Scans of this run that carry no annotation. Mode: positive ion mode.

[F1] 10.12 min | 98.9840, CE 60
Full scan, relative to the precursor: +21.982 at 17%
62.963 1
80.973 2
98.984 100

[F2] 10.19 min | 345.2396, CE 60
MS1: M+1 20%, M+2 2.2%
67.054 4
246.951 4
275.160 6
345.240 100

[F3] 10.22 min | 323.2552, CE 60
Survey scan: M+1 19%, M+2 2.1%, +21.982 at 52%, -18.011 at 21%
62.060 24
81.070 40
93.070 35
186.911 29
238.125 28
264.248 27
323.256 100

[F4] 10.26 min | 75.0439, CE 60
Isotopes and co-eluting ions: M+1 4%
75.044 100
75.100 17

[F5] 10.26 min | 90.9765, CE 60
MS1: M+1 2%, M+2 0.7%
58.960 15
59.049 100
62.982 27
65.039 42

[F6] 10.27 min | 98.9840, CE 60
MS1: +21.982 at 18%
80.973 2
98.984 100

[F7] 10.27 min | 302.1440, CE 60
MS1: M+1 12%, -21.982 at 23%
56.965 20
58.790 15
66.404 16
71.472 14
84.960 100
172.716 18
179.743 17
302.145 83

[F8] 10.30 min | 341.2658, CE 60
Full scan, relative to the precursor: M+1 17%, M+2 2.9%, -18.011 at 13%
89.873 1
90.976 1
173.169 1
218.255 1
341.266 100

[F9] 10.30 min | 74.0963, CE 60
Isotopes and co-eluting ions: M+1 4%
56.058 2
74.096 100

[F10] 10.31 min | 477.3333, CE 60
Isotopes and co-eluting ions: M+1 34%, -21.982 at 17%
67.054 7
76.080 5
79.055 4
81.070 11
83.085 6
95.086 6
118.091 5
147.922 5
182.198 6
262.198 6
377.195 7
477.334 100

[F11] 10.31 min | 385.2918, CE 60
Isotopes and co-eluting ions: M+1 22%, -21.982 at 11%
96.322 2
217.104 1
385.292 100

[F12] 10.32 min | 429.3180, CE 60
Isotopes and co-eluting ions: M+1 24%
107.329 1
429.318 100

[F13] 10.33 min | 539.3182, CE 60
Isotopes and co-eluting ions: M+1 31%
59.921 3
59.925 3
60.033 1
60.036 1
89.059 1
134.828 2
203.052 2
539.319 100

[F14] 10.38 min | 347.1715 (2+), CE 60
56.965 100
57.070 21
73.028 20
80.948 25
84.960 48
85.101 20
91.448 34
95.086 28
98.975 82
110.975 21
112.991 22
131.002 58
132.929 55
147.031 39
149.012 69
156.036 70
160.923 26
164.930 52
167.023 22
188.920 22
206.929 39
224.939 37
228.057 35
266.146 60
266.648 25
300.854 21
313.203 19
347.170 43

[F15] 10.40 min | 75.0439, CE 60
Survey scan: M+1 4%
75.044 100
75.100 16

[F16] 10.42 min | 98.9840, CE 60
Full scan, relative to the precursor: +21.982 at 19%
62.963 1
80.973 2
98.984 100

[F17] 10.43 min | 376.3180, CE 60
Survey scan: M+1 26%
54.961 4
55.054 4
56.965 4
70.938 4
84.959 6
90.976 5
103.141 4
104.923 4
245.176 4
246.020 5
303.181 6
376.318 100

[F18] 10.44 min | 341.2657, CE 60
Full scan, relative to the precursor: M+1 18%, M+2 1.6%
90.977 1
262.282 1
263.857 1
341.266 100

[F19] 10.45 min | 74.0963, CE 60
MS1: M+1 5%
56.058 1
74.096 100

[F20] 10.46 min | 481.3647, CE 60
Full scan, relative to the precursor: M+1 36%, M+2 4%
52.075 1
57.070 1
71.086 1
80.014 1
89.059 2
319.349 1
369.129 2
481.365 100

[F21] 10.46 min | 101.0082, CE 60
59.049 100
69.070 19

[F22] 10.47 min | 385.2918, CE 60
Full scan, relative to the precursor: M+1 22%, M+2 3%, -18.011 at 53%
54.072 3
56.965 3
167.809 4
237.050 4
266.896 5
375.805 4
385.292 100

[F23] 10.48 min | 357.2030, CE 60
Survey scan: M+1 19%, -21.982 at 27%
56.965 9
64.977 12
84.960 10
90.977 100
220.934 30
243.933 11
245.079 21
326.953 10
357.203 22

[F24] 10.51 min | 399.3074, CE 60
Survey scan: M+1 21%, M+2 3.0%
99.826 2
399.308 100

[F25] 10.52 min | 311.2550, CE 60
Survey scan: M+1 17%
55.054 2
56.965 3
67.054 5
69.070 3
72.067 2
79.945 2
81.070 3
83.085 4
84.959 6
95.085 3
107.085 2
232.924 2
311.256 100

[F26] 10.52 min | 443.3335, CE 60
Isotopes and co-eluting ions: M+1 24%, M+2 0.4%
91.449 1
110.832 2
261.131 1
443.334 100

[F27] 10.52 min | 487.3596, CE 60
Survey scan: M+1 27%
54.148 3
54.151 3
121.839 2
487.360 100

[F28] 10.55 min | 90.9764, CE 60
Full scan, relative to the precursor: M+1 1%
58.960 16
59.049 100
62.982 38
65.039 52

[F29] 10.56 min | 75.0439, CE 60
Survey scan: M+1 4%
75.044 100
75.100 17

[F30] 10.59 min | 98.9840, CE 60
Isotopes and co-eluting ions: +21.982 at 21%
62.963 1
80.973 2
98.984 100

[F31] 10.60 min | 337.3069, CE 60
60.081 100
81.070 56
132.132 55

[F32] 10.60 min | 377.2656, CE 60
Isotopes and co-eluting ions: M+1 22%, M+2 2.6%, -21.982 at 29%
56.965 5
71.060 3
81.117 3
89.060 12
317.180 6
349.226 4
377.266 100

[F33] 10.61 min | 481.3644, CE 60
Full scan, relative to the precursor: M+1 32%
52.895 2
56.965 3
84.882 2
89.060 4
104.081 3
133.086 4
289.041 3
371.937 3
481.364 100

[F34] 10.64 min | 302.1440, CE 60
56.965 28
84.960 91
107.961 16
145.109 15
280.970 17
302.143 100

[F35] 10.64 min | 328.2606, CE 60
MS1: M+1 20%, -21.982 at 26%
56.965 17
60.976 21
96.042 22
151.939 21
232.745 24
274.002 24
328.260 100

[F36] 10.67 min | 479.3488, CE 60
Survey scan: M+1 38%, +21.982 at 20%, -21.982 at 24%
83.071 5
140.969 5
165.049 7
222.928 6
381.168 7
479.350 100

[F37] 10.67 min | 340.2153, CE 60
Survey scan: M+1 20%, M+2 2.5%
56.965 41
84.960 100
90.977 4
96.984 2
102.971 12
136.112 3
198.906 6
266.894 5
281.211 3
290.179 4
294.211 6
308.190 5
310.208 7
312.221 64
330.232 13
340.216 25

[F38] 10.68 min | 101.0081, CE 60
59.049 100
69.070 20

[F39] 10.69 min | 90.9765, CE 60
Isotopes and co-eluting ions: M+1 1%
59.049 100
62.090 22
62.982 51
65.039 33

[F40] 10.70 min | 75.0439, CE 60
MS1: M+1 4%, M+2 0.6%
75.044 100
75.100 18

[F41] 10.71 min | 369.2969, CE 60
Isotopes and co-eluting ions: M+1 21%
91.447 2
92.324 2
164.930 1
186.912 1
369.297 100

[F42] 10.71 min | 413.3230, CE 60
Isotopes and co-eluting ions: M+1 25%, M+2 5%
91.054 1
217.105 1
301.141 1
413.323 100

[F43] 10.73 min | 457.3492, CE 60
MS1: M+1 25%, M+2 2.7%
50.928 1
56.965 1
67.055 1
107.086 1
208.033 1
230.235 1
333.743 1
457.350 100

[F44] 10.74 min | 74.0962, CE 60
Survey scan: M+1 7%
56.058 1
74.096 100

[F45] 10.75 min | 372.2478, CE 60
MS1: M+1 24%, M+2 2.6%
60.081 2
90.977 100
304.261 8

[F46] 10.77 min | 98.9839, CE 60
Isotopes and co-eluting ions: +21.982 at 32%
62.963 1
80.973 2
98.984 100

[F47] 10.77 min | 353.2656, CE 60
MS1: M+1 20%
54.926 2
57.070 3
202.061 3
348.052 4
353.266 100

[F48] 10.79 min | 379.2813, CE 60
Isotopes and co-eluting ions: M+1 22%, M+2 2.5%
51.900 16
180.885 20
253.020 24
379.279 100

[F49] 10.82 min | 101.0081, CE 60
59.049 100
69.070 21

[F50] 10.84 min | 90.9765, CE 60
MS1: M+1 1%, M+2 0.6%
59.049 100
62.982 47
65.039 23

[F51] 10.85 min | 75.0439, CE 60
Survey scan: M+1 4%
74.988 1
75.044 100
75.100 18

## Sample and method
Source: Quercus ilex
Mass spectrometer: Thermo Q Exactive Orbitrap
Method: positive mode
Material: leaf
Time: day 12
Treatment: control (watered, not inoculated)
Sample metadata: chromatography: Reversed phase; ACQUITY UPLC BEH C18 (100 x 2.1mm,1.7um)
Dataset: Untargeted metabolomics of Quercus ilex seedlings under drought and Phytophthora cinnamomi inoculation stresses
